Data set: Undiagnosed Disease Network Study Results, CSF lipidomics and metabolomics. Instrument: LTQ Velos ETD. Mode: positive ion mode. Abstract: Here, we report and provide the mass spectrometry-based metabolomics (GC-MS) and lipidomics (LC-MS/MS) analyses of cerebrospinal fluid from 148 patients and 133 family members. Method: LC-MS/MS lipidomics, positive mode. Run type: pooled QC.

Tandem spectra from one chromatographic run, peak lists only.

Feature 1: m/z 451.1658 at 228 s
Peak m/z:
395.1134 387.1967 433.1793 331.1625
INTENSITY:
9999 5351 4919 444

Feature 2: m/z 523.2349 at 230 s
Peak m/z:
465.1506 505.0704 514.8440 506.2721 463.2530 481.1123 479.0802
INTENSITY:
9999 1448 1311 912 686 509 480

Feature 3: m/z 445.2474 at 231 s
Peak m/z:
428.2609 427.1939 429.0796 385.1682 409.2519 436.8234 369.1269 313.2177 399.1813 387.1143
INTENSITY:
9999 5864 2154 870 850 681 496 471 428 417

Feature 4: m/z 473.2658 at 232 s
Peak m/z:
467.3537 425.3412 413.1198 455.2166 409.1181 456.2879 417.1385 414.1385 437.0543
INTENSITY:
9999 3156 1787 1241 806 626 480 476 405

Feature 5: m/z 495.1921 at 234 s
Peak m/z:
439.1439 369.1833
INTENSITY:
9999 1373

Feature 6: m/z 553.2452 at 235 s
Peak m/z:
495.1614 535.2864 493.0786 544.9296 505.6165
INTENSITY:
9999 1833 1213 534 416

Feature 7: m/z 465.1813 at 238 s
Peak m/z:
433.1300 387.1707 409.0864 331.1337
INTENSITY:
9999 6264 5004 425

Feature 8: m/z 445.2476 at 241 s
Peak m/z:
428.3180 427.3476 429.1688
INTENSITY:
9999 3769 609

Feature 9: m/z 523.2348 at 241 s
Peak m/z:
465.1828 463.2182 506.1472 505.0612 514.3713 449.0833
INTENSITY:
9999 2164 2117 1700 687 420

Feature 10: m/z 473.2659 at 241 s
Peak m/z:
467.4346 425.3870 455.2243 427.3576
INTENSITY:
9999 2541 626 451

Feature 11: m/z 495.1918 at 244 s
Peak m/z:
439.0989 369.1632 439.7357
INTENSITY:
9999 1351 417

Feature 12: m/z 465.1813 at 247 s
Peak m/z:
433.1208 387.1392 409.0404
INTENSITY:
9999 6118 4121

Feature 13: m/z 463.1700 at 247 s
Peak m/z:
407.1035 463.1667 351.0406 275.0090
INTENSITY:
9999 3166 2187 1373

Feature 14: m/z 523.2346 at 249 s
Peak m/z:
465.1551 463.0636 505.3264
INTENSITY:
9999 1356 757

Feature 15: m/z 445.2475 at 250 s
Peak m/z:
428.3398 427.3563 429.1281 445.2443 436.7752 313.0701 385.1362 315.1371 305.3122 345.2818 387.6579 325.2537 183.1331 363.1325 413.0372 309.1763 388.9747 349.2805 284.1632 279.2568 347.1750 417.3277
INTENSITY:
9999 4985 4311 3049 1987 1648 1302 1001 923 905 798 797 776 742 735 663 565 549 531 526 509 466

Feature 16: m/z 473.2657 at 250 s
Peak m/z:
467.4056 425.2668 455.2278 409.3316 420.0534 413.1768 426.2455 462.0490 437.2798 468.0800 464.9499 456.3292 385.2393
INTENSITY:
9999 5048 2441 871 860 679 601 592 566 527 517 506 413

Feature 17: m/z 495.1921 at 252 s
Peak m/z:
439.1056 369.1683
INTENSITY:
9999 1213

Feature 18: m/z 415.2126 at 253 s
Peak m/z:
119.0097 295.0956 397.2615 127.0023 133.0685 277.1275
INTENSITY:
9999 2213 852 646 586 582

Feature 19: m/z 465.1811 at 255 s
Peak m/z:
433.1086 409.0943 387.1606 331.1054
INTENSITY:
9999 6640 6523 417

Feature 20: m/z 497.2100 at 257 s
Peak m/z:
419.1597 465.1356 401.2042 479.1450 447.1054 197.0059 441.1139 440.1112
INTENSITY:
9999 5507 4365 2605 2215 1301 752 449

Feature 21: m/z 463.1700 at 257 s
Peak m/z:
407.1032 463.1661 351.0404 275.0089
INTENSITY:
9999 2583 2173 1240

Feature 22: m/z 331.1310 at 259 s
Peak m/z:
275.0010 175.0159 231.0320 83.0668 227.0055 313.1606 181.0102 101.0229
INTENSITY:
9999 6938 4148 1007 905 695 660 485

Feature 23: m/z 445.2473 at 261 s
Peak m/z:
427.1115 429.2313 428.4012 313.1646 345.1351 417.0987 167.0567 395.2532 353.3968 410.7760 344.2568 227.1454 343.3817 272.1729 413.0949 169.1775 85.1096 277.2960 289.2235 191.1118 197.1808 387.3496
INTENSITY:
9999 6244 3991 3112 2973 2507 1987 1411 1155 1076 1041 906 803 796 795 622 595 590 582 560 557 538

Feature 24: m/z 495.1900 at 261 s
Peak m/z:
439.1296 369.2315
INTENSITY:
9999 1285

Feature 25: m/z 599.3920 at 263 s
Peak m/z:
298.1671 385.2361 216.0750 467.3116 416.1508 302.1803 499.2754 184.1389 468.2687 166.1595
INTENSITY:
9999 6796 6430 6186 3569 2910 2254 2163 478 451

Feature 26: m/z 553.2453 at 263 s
Peak m/z:
495.1944 466.1767 465.2004 493.1927 544.3121
INTENSITY:
9999 1055 1017 608 517

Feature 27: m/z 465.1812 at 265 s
Peak m/z:
433.0967 387.1626 409.0865
INTENSITY:
9999 6528 2602

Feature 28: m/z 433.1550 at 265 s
Peak m/z:
377.1329 433.1611 321.0242 347.0976
INTENSITY:
9999 3874 2517 590

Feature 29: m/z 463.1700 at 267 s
Peak m/z:
407.1034 463.1663 351.0404 275.0089
INTENSITY:
9999 2722 1776 881

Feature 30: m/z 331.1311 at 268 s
Peak m/z:
275.0759 175.0183 231.0642 227.0614 83.0588 181.0750 101.0714 313.2813
INTENSITY:
9999 7055 4445 1031 961 691 593 451

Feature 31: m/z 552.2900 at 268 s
Peak m/z:
465.1671 495.3085 535.1916 321.0481 543.3677 499.7289 492.2651 544.1291 443.0521 437.4930 517.0829 525.7092 393.3460 481.0724 534.0546 221.2086 494.6848 387.3445 455.4989 511.1962 541.3646
INTENSITY:
9999 2976 1680 1559 1216 1101 881 839 792 673 608 596 567 566 540 537 514 451 410 408 407

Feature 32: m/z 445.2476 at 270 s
Peak m/z:
429.1373 427.2808 425.0081 428.4688 387.2855 331.3004 436.9328 410.2942 399.2138 404.2872 375.2948 300.0995 301.2599 401.1975 311.1490 385.0809 426.1429 293.2678 141.1227 315.2717 239.0712 161.0965
INTENSITY:
9999 7011 3899 3664 2522 2458 2434 2412 2104 2001 1752 1549 1493 1482 909 906 771 698 628 570 555 419

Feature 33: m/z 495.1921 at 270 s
Peak m/z:
439.1097 495.1879 369.1979
INTENSITY:
9999 2104 1305

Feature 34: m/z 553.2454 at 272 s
Peak m/z:
495.1914 496.2253 545.3410 492.7446
INTENSITY:
9999 8622 1282 1171

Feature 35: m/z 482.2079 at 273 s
Peak m/z:
465.2119 426.1114 424.9566 473.1470 464.3671 474.1838 453.1372
INTENSITY:
9999 984 818 814 767 576 468

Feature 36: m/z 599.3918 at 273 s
Peak m/z:
298.1532 184.1709 499.3014 216.0961 385.2403 467.3733 536.9262 302.2094 299.1898 581.3354 500.2680
INTENSITY:
9999 5908 3567 2303 1929 1484 1297 1017 492 464 453

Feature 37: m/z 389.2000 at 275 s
Peak m/z:
333.1371 332.1351 389.2003 175.0158 176.0192
INTENSITY:
9999 2895 1345 611 452

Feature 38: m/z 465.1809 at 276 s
Peak m/z:
433.1685 387.1893 409.1213 447.2437
INTENSITY:
9999 6987 5268 644

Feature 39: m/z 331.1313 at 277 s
Peak m/z:
275.0324 175.0030 231.0532 226.9886 83.0465 181.0203 101.0329
INTENSITY:
9999 6679 4318 1131 892 638 464

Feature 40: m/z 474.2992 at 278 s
Peak m/z:
387.2831 457.2382 456.3203 467.8859 439.1777 438.1482 455.3108 414.1764 425.6551 341.2805 267.2149 308.9659 411.0670 397.2878 385.3303 370.8299 313.3620 311.2788
INTENSITY:
9999 4953 2712 2434 2333 965 793 727 699 666 654 574 549 502 434 412 407 402

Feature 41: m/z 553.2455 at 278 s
Peak m/z:
495.1797 544.9008 493.2838 535.1319 494.5295 481.9399 450.8763 546.9681 425.2277 509.2486
INTENSITY:
9999 1637 1194 865 684 497 475 440 407 400

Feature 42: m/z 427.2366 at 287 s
Peak m/z:
409.2070 315.2076 367.1958 410.2418 269.1483 297.1500 334.0247 185.0797 368.9885 391.3120 295.0736 203.1260 223.0922 253.2234 353.2586 334.7966 382.9939 255.0748 339.2165 395.1501 280.2140 267.1640
INTENSITY:
9999 6796 3921 3708 3149 2507 2420 2002 1675 1567 1315 1276 1070 1064 1016 949 914 907 899 810 802 694

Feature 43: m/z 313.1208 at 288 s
Peak m/z:
257.0641 83.0568 175.0978 295.1872 227.0473 267.1727 253.1942
INTENSITY:
9999 6093 2751 1739 873 583 442

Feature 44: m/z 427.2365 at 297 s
Peak m/z:
409.1555 315.2180 334.0721 410.2780 269.2054 185.1634 367.2036 297.1683 369.2421 334.8090 339.2008 395.2884 391.2207 209.0876 295.0312 287.1529 383.3228 384.7400 267.1658 129.1011 325.6743 181.1115
INTENSITY:
9999 8476 5615 5004 4106 3928 3471 2810 2510 2357 1938 1929 1634 1544 1409 1193 1182 1002 953 928 911 907

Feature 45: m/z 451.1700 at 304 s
Peak m/z:
331.1318 395.1028 387.1950 433.1556 451.1644 377.0931 165.0318 339.0406 231.0791 369.1843 260.9935 321.0301 175.0161 313.1210 394.0909 275.0691
INTENSITY:
9999 9110 5678 5239 4572 4172 1535 1241 793 766 762 627 600 461 446 407

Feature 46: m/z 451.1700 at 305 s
Peak m/z:
395.0706 387.1605 433.1365 394.1718 393.1154 331.1432
INTENSITY:
9999 5410 4770 2297 526 431

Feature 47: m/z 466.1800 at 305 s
Peak m/z:
184.0740 104.1072 448.2840 393.0884
INTENSITY:
9999 4973 1439 443

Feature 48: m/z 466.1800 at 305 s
Peak m/z:
448.3390 449.1735 184.0249 104.1065
INTENSITY:
9999 4143 2890 1516

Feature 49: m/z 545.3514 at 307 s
Peak m/z:
489.1767 527.3046 536.5864 485.2548 528.3860 539.8373 510.5427 509.2727 305.3134 513.2203 341.3734 436.8802 302.8718 488.3700 487.3044 415.2524 362.0305 502.9667 419.0825 347.9411 313.1760 500.3737
INTENSITY:
9999 7266 7019 4926 3239 2154 1988 1890 1768 1330 1319 1251 1190 1175 1166 1079 1049 1032 998 984 968 938

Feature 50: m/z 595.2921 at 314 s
Peak m/z:
481.1767 425.1140 117.0102 409.1105 133.0863 539.2280
INTENSITY:
9999 3969 1433 997 983 944

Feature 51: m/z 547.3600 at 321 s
Peak m/z:
530.3018 529.2575 487.2629 541.0384 499.0241 538.2024 488.3494 503.2917 457.2870 417.3356 458.3447 426.3014 425.3545 489.3263 491.2740 459.3052 473.3148 501.3445 512.3373 409.1271 447.2359 421.1602
INTENSITY:
9999 7280 5373 1754 1315 1226 1085 954 940 700 680 645 641 590 578 564 564 552 542 535 526 499

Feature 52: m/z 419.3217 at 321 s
Peak m/z:
192.0962 191.0902 209.1229 163.1173 162.1111 373.3163 190.0840
INTENSITY:
9999 8925 6371 4606 2145 764 680

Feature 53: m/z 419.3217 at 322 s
Peak m/z:
209.1056 401.2799 400.3242 191.0762 208.1967 192.0871 373.2794 372.3054 163.1075
INTENSITY:
9999 2878 1708 1484 1222 1214 1018 654 558

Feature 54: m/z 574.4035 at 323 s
Peak m/z:
565.2693 565.9033 557.2632 507.4268 556.5195 539.2453 515.2188 321.9090 527.2777 454.3300 497.3500 501.5960 488.3656 514.1749 365.8356 508.2118 555.6256 538.2652
INTENSITY:
9999 3823 2868 2817 2229 1197 908 898 870 636 591 541 535 523 515 503 449 418

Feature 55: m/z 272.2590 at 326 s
Peak m/z:
272.2608 254.2809 100.0973 255.1672 87.1222
INTENSITY:
9999 1164 1097 510 124

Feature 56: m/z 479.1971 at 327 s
Peak m/z:
369.1982 470.0907 447.1376 461.2118 470.8877 479.2032 423.1903
INTENSITY:
9999 3933 1816 826 777 762 731

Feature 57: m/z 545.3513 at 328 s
Peak m/z:
527.3680 459.4387 485.1768 445.0150 274.3043 273.3397 478.3295 528.3335 272.3087 249.2862 457.2854 525.1193 448.1164 486.5642 445.7921 506.8288 281.1774 387.1753 503.2448 151.1815 498.4911 536.8777
INTENSITY:
9999 9661 6836 6551 6446 5245 4855 3492 3368 3139 3113 3000 2892 2855 2785 2596 2514 2214 1986 1888 1623 1525

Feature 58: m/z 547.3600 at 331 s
Peak m/z:
530.3727 529.4217 487.2282 538.2852 528.7580 488.2991 489.2665 417.3033 511.5805 229.7814 448.0325 503.3896 512.2829 335.7532 357.2133 459.3065
INTENSITY:
9999 9675 5516 4048 1432 1359 1154 1086 905 641 600 570 537 504 444 406

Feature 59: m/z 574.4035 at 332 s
Peak m/z:
557.3253 556.3789 539.1912 555.6487 480.9711 502.6825 524.7055 565.8348 497.2765 564.9299 514.2065 481.8214 515.1857 542.1479 473.3511 520.5277 512.0770 511.1001 441.2688 548.2197 487.2227 507.4715
INTENSITY:
9999 9875 5057 3566 3549 2860 2809 2780 2689 2560 2171 1986 1832 1604 1479 1463 1420 1412 1379 1374 1330 1270

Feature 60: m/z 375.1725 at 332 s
Peak m/z:
319.1104 375.1737 263.0478
INTENSITY:
9999 6020 4846
